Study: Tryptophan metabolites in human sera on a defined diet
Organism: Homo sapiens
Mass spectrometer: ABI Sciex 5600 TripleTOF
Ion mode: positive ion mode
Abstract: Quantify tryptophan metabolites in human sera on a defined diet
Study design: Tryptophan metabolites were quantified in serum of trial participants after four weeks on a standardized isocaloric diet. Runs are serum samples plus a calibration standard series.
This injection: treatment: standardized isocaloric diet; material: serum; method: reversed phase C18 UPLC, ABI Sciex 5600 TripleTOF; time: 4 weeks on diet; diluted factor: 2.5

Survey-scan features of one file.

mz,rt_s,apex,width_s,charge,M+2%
138.992,630,1.4e2,21,-,-
111.090,630,1.3e2,23,-,-
212.186,630,1.3e2,23,-,-
183.121,630,1.3e2,14,-,-
110.018,630,1.2e2,32,-,-
93.077,630,1.2e2,48,-,-
171.163,630,1.2e2,11,-,-
195.121,630,1.1e2,39,-,-
149.147,630,1.1e2,28,-,-
165.108,630,1.0e2,34,-,-
161.111,630,1.0e2,11,-,-
359.339,630,1.0e2,21,-,-
157.099,630,1.0e2,28,-,-
120.094,630,8.9e1,14,-,-
115.973,633,7.0e2,25,-,-
89.947,633,6.2e2,37,-,-
261.139,633,5.5e2,14,-,-
145.944,633,4.8e2,39,-,-
80.055,633,4.6e2,37,-,-
100.964,633,4.4e2,11,-,-
99.977,633,4.1e2,23,-,-
124.098,633,4.1e2,37,-,-
307.188,633,2.8e2,16,-,-
143.972,633,2.7e2,55,-,-
117.968,633,2.3e2,16,-,-
279.127,633,1.6e2,30,-,-
389.260,633,1.6e2,11,-,-
126.971,635,5.3e2,16,-,-
195.933,635,4.9e2,37,-,-
354.302,635,4.6e2,9,-,-
205.108,635,4.4e2,92,-,-
395.252,635,3.9e2,16,-,-
393.346,635,3.9e2,9,-,-
353.359,635,3.7e2,7,-,-
147.127,635,2.7e2,16,-,-
90.514,635,2.6e2,18,-,-
141.004,635,2.6e2,30,-,-
182.980,635,2.5e2,11,-,-
145.969,635,2.5e2,16,-,-
352.290,635,2.5e2,11,-,-
235.157,635,2.4e2,64,-,-
94.973,635,2.3e2,14,-,-
366.270,635,2.1e2,16,-,-
153.069,635,2.0e2,11,-,-
118.133,635,2.0e2,14,-,-
163.092,635,2.0e2,21,-,-
87.949,635,1.9e2,14,-,-
223.120,635,1.6e2,21,-,-
261.176,635,1.6e2,30,-,-
113.044,635,1.4e2,23,-,-
85.947,635,1.3e2,41,-,-
339.220,635,1.2e2,28,-,-
101.948,635,1.0e2,44,-,-
175.995,635,8.8e1,14,-,-
281.170,639,1.6e2,23,-,-
381.235,639,1.3e2,28,-,-
311.219,639,1.2e2,23,-,-
209.138,642,1.7e2,32,-,-
324.159,642,1.7e2,9,-,-
249.140,642,8.8e1,14,-,-
235.121,642,7.0e1,21,-,-
366.308,644,5.2e2,14,-,-
173.096,644,2.5e2,12,-,-
371.359,644,2.0e2,32,-,-
301.174,644,1.5e2,16,-,-
351.344,644,1.3e2,28,-,-
453.264,644,1.3e2,23,-,-
197.139,644,1.2e2,14,-,-
395.377,644,1.1e2,32,-,-
372.146,644,9.4e1,32,-,-
383.215,646,6.3e2,7,-,-
261.140,646,5.4e2,11,-,-
248.191,646,1.1e2,16,-,-
271.294,646,9.2e1,51,-,-
153.106,649,6.9e2,14,-,-
227.084,649,6.8e2,9,-,-
135.093,649,5.3e2,11,-,-
143.120,649,4.8e2,9,-,-
81.075,649,1.3e2,80,-,-
315.175,651,4.0e2,14,-,-
371.403,651,9.9e1,18,-,-
413.268,656,2.0e2,23,-,-
195.157,656,1.4e2,28,-,-
221.139,656,1.1e2,11,-,-
89.946,658,7.2e2,23,-,-
317.186,658,6.6e2,14,-,-
117.945,658,6.4e2,32,-,-
323.222,658,6.2e2,11,-,-
373.266,658,6.1e2,9,-,-
214.203,658,5.5e2,23,-,-
145.944,658,5.1e2,53,-,-
341.135,658,4.6e2,9,-,-
329.236,658,4.5e2,16,-,-
299.176,658,4.3e2,14,-,-
140.108,658,4.0e2,11,-,-
371.147,658,4.0e2,30,-,-
330.301,658,3.9e2,16,-,-
353.359,658,3.9e2,14,-,-
142.979,658,3.2e2,21,-,-
267.187,658,3.2e2,16,-,-
118.097,658,3.2e2,55,-,-
159.978,658,3.1e2,18,-,-
143.972,658,2.9e2,55,-,-
253.170,658,2.6e2,7,-,-
302.234,658,2.6e2,21,-,-
265.171,658,2.3e2,21,-,-
279.125,658,2.2e2,55,-,-
307.188,658,2.2e2,9,-,-
195.122,658,2.1e2,25,-,-
94.071,658,2.1e2,9,-,-
243.911,658,1.8e2,11,-,-
84.050,658,1.6e2,37,-,-
104.017,658,1.5e2,9,-,-
332.255,658,1.5e2,41,-,-
113.043,658,1.4e2,21,-,-
337.206,658,1.4e2,28,-,-
101.972,658,1.2e2,25,-,-
110.070,658,1.2e2,53,-,-
125.997,658,1.2e2,25,-,-
158.133,658,1.1e2,21,-,-
110.969,658,1.0e2,18,-,-
167.088,658,9.6e1,41,-,-
193.106,658,9.2e1,14,-,-
185.113,658,9.0e1,28,-,-
249.214,658,7.8e1,14,-,-
279.189,660,7.3e2,14,-,-
194.138,660,3.4e2,18,-,-
237.136,660,2.8e2,11,-,-
165.108,660,9.8e1,11,-,-
141.003,660,8.7e1,14,-,-
110.018,660,7.5e1,11,-,-
355.113,660,7.0e1,18,-,-
249.138,662,3.5e2,12,-,-
181.140,662,1.9e2,46,-,-
123.091,662,1.7e2,55,-,-
188.076,662,1.3e2,28,-,-
132.015,662,1.2e2,23,-,-
267.152,662,1.0e2,23,-,-
131.980,662,8.5e1,23,-,-
171.166,662,7.5e1,25,-,-
354.230,665,6.9e2,12,-,-
250.205,665,5.9e2,18,-,-
342.230,665,4.4e2,18,-,-
153.141,665,4.1e2,14,-,-
53.016,665,3.7e2,78,-,-
135.129,665,3.2e2,14,-,-
404.289,665,3.0e2,14,-,-
210.133,665,2.7e2,28,-,-
403.271,665,1.8e2,21,-,-
336.171,665,1.2e2,18,-,-
439.248,665,1.2e2,14,-,-
167.124,665,9.4e1,41,-,-
191.126,665,7.3e1,14,-,-
172.151,667,6.9e2,14,-,-
155.121,667,5.6e2,11,-,-
186.976,667,5.2e2,28,-,-
236.965,667,5.2e2,11,-,-
149.106,667,3.3e2,9,-,-
188.148,667,3.3e2,23,-,-
296.293,667,2.5e2,18,-,-
241.279,667,2.3e2,55,-,-
157.101,667,2.2e2,21,-,-
122.974,667,1.9e2,16,-,-
94.973,667,1.9e2,39,-,-
103.965,667,1.8e2,30,-,-
379.256,667,1.7e2,14,-,-
90.514,667,1.6e2,55,-,-
116.986,667,1.4e2,14,-,-
319.188,669,5.7e2,18,-,-
185.136,669,3.3e2,30,-,-
344.285,669,2.1e2,16,-,-
67.033,669,1.5e2,32,-,-
56.968,669,1.0e2,62,-,-
172.993,669,1.0e2,18,-,-
127.050,669,9.8e1,18,-,-
158.018,669,6.9e1,18,-,-
98.969,672,7.2e2,53,-,-
219.198,672,7.1e2,18,-,-
208.966,672,6.1e2,14,-,-
194.136,672,5.8e2,23,-,-
228.221,672,5.4e2,14,-,-
300.179,672,5.2e2,14,-,-
182.983,672,4.9e2,16,-,-
99.977,672,4.8e2,9,-,-
239.116,672,4.6e2,23,-,-
237.173,672,4.6e2,23,-,-
220.204,672,4.4e2,11,-,-
126.974,672,4.4e2,62,-,-
130.062,672,4.1e2,28,-,-
234.117,672,3.7e2,14,-,-
371.360,672,3.5e2,55,-,-
207.158,672,3.4e2,9,-,-
187.079,672,3.3e2,28,-,-
327.117,672,3.2e2,18,-,-
157.982,672,3.0e2,14,-,-
144.116,672,2.9e2,18,-,-
136.125,672,2.8e2,14,-,-
125.976,672,2.7e2,21,-,-
114.981,672,2.6e2,28,-,-
100.085,672,2.4e2,16,-,-
79.027,672,2.4e2,23,-,-
98.992,672,1.2e2,11,-,-
421.354,674,2.7e2,14,-,-
366.269,674,1.4e2,18,-,-
203.074,674,8.0e1,23,-,-
85.001,674,7.2e1,41,-,-
241.130,674,7.2e1,14,-,-
353.236,679,6.0e2,23,-,-
225.174,679,2.7e2,14,-,-
299.173,679,2.0e2,23,-,-
235.158,679,2.0e2,41,-,-
271.185,679,1.8e2,18,-,-
70.996,679,1.1e2,53,-,-
363.122,679,8.4e1,23,-,-
263.192,679,8.2e1,30,-,-
277.173,681,3.2e2,37,-,-
145.968,681,1.6e2,53,-,-
197.104,681,9.3e1,32,-,-
169.140,681,8.0e1,28,-,-
269.206,683,4.0e2,14,-,-
373.298,683,3.2e2,9,-,-
384.343,683,2.8e2,41,-,-
315.213,683,2.6e2,21,-,-
425.267,683,1.2e2,14,-,-
138.993,683,8.5e1,30,-,-
99.052,683,6.7e1,32,-,-
326.270,685,4.2e2,11,-,-
348.256,685,3.8e2,28,-,-
239.189,685,2.7e2,39,-,-
171.163,685,1.0e2,23,-,-
144.079,685,8.6e1,14,-,-
149.146,685,7.9e1,16,-,-
433.332,688,4.7e2,23,-,-
135.093,688,1.8e2,18,-,-
381.237,688,1.6e2,41,-,-
428.375,688,1.5e2,23,-,-
266.204,688,1.4e2,14,-,-
349.228,688,1.4e2,18,-,-
209.140,690,6.1e2,9,-,-
200.187,690,5.4e2,14,-,-
339.305,690,5.3e2,14,-,-
190.954,690,5.0e2,14,-,-
336.291,690,4.5e2,18,-,-
267.188,690,4.2e2,18,-,-
136.074,690,4.1e2,57,-,-
199.115,690,3.9e2,11,-,-
108.090,690,3.8e2,55,-,-
141.972,690,3.6e2,16,-,-
100.965,690,3.4e2,53,-,-
214.113,690,3.3e2,11,-,-
114.101,690,2.9e2,74,-,-
225.284,690,2.7e2,11,-,-
97.962,690,2.7e2,39,-,-
122.975,690,2.5e2,9,-,-
118.133,690,2.3e2,14,-,-
137.109,690,2.1e2,21,-,-
186.241,690,2.1e2,16,-,-
459.345,690,2.0e2,14,-,-
130.099,690,1.4e2,16,-,-
221.140,690,1.4e2,41,-,-
155.016,690,1.1e2,16,-,-
126.065,690,1.0e2,11,-,-
235.123,690,9.3e1,32,-,-
427.283,692,6.2e2,11,-,-
309.202,692,5.3e2,25,-,-
313.182,692,2.8e2,28,-,-
387.283,695,4.1e2,18,-,-
477.364,695,3.9e2,18,-,-
473.336,695,3.7e2,18,-,-
215.150,695,3.2e2,11,-,-
296.292,695,3.2e2,11,-,-
261.160,695,3.1e2,9,-,-
215.119,695,2.8e2,9,-,-
179.125,695,2.4e2,16,-,-
129.080,695,1.8e2,23,-,-
366.187,695,1.4e2,14,-,-
169.104,695,1.3e2,32,-,-
127.051,695,1.3e2,32,-,-
125.975,695,1.1e2,18,-,-
93.078,695,1.0e2,28,-,-
111.090,695,9.3e1,18,-,-
223.157,697,1.5e2,46,-,-
281.205,699,5.4e2,12,-,-
171.118,699,4.1e2,16,-,-
205.108,699,3.8e2,53,-,-
153.105,699,3.5e2,7,-,-
241.208,699,3.3e2,25,-,-
291.192,699,2.8e2,9,-,-
273.201,699,2.7e2,23,-,-
207.158,699,2.6e2,14,-,-
109.110,699,2.6e2,23,-,-
293.208,699,2.3e2,23,-,-
165.107,699,2.2e2,9,-,-
366.271,699,2.1e2,14,-,-
383.215,699,2.1e2,9,-,-
239.264,699,1.9e2,44,-,-
416.267,699,1.8e2,23,-,-
172.995,699,1.8e2,14,-,-
102.099,699,1.4e2,16,-,-
372.145,699,1.2e2,18,-,-
123.109,699,1.1e2,28,-,-
110.970,699,1.1e2,25,-,-
351.220,702,7.1e2,18,-,-
153.142,702,3.2e2,9,-,-
312.286,702,1.2e2,23,-,-
53.847,702,1.1e2,97,-,-
313.177,704,4.7e2,21,-,-
332.263,704,4.3e2,18,-,-
149.108,704,3.3e2,14,-,-
150.142,704,3.1e2,16,-,-
181.105,704,3.0e2,18,-,-
389.285,704,2.6e2,14,-,-
183.120,704,2.4e2,16,-,-
91.061,704,2.3e2,30,-,-
135.129,704,2.3e2,14,-,-
151.126,704,2.2e2,18,-,-
74.065,704,7.7e1,23,-,-
421.355,706,7.0e2,23,1,-
313.238,706,3.4e2,16,-,-
348.257,706,2.8e2,11,-,-
400.304,706,2.0e2,23,-,-
381.326,706,9.2e1,32,-,-
194.136,708,2.7e2,44,-,-
459.316,711,7.3e2,23,1,-
381.357,711,5.2e2,18,-,-
295.186,711,4.2e2,25,-,-
353.361,711,1.0e2,14,-,-
139.125,715,3.7e2,14,-,-
253.209,715,3.0e2,18,-,-
341.234,715,1.2e2,34,-,-
419.365,715,1.1e2,30,-,-
85.002,715,6.2e1,14,-,-
305.194,718,5.5e2,113,-,-
355.151,718,4.4e2,23,-,-
339.304,718,3.9e2,9,-,-
223.193,718,3.3e2,18,-,-
173.096,718,3.0e2,76,-,-
336.168,718,2.8e2,21,-,-
121.112,718,2.8e2,16,-,-
210.133,718,2.8e2,7,-,-
188.075,718,2.5e2,14,-,-
265.172,718,2.4e2,14,-,-
249.174,718,2.3e2,11,-,-
97.961,718,2.1e2,14,-,-
453.271,718,2.0e2,14,-,-
117.969,718,2.0e2,12,-,-
337.203,718,1.7e2,39,-,-
167.123,718,1.6e2,14,-,-
195.934,718,1.6e2,18,-,-
147.129,718,1.5e2,16,-,-
352.288,720,4.2e2,64,-,-
193.142,720,3.1e2,14,-,-
240.222,720,1.7e2,12,-,-
370.306,722,2.7e2,9,-,-
316.253,722,2.4e2,14,-,-
331.243,722,2.2e2,16,-,-
179.161,722,2.0e2,16,-,-
295.224,722,1.5e2,30,-,-
282.211,722,1.2e2,18,-,-
351.258,722,1.1e2,28,-,-
209.140,722,1.1e2,18,-,-
433.297,725,6.8e2,14,-,-
337.238,725,6.0e2,11,-,-
225.173,725,5.4e2,11,-,-
69.998,725,2.9e2,34,-,-
247.159,725,2.6e2,16,-,-
367.254,725,2.3e2,30,-,-
222.172,725,1.3e2,37,-,-
274.117,727,3.6e2,23,-,-
397.231,727,3.2e2,16,-,-
269.202,727,2.6e2,7,-,-
85.947,727,1.0e2,64,-,-
390.268,729,7.2e2,14,-,-
275.217,729,5.3e2,14,-,-
325.200,729,4.4e2,11,-,-
423.290,729,3.3e2,11,-,-
239.190,729,2.9e2,30,-,-
365.323,729,2.2e2,16,-,-
393.342,729,2.1e2,32,-,-
323.186,729,1.6e2,25,-,-
351.344,729,1.1e2,14,-,-
359.283,731,6.8e2,16,1,-
260.197,731,4.4e2,11,-,-
414.322,731,1.7e2,28,-,-
177.073,734,4.1e2,7,-,-
337.297,734,2.9e2,12,-,-
251.193,734,2.8e2,12,-,-
241.207,734,2.6e2,30,-,-
273.199,734,2.6e2,12,-,-
395.250,734,2.4e2,37,-,-
270.310,734,1.7e2,57,-,-
241.133,734,1.3e2,25,-,-
381.329,736,4.2e2,21,-,-
374.319,736,3.2e2,23,-,-
442.391,736,3.2e2,16,-,-
267.190,736,1.9e2,28,-,-
427.285,736,1.8e2,21,-,-
363.278,736,1.4e2,16,-,-
348.254,736,1.4e2,21,-,-
199.191,736,1.0e2,32,-,-
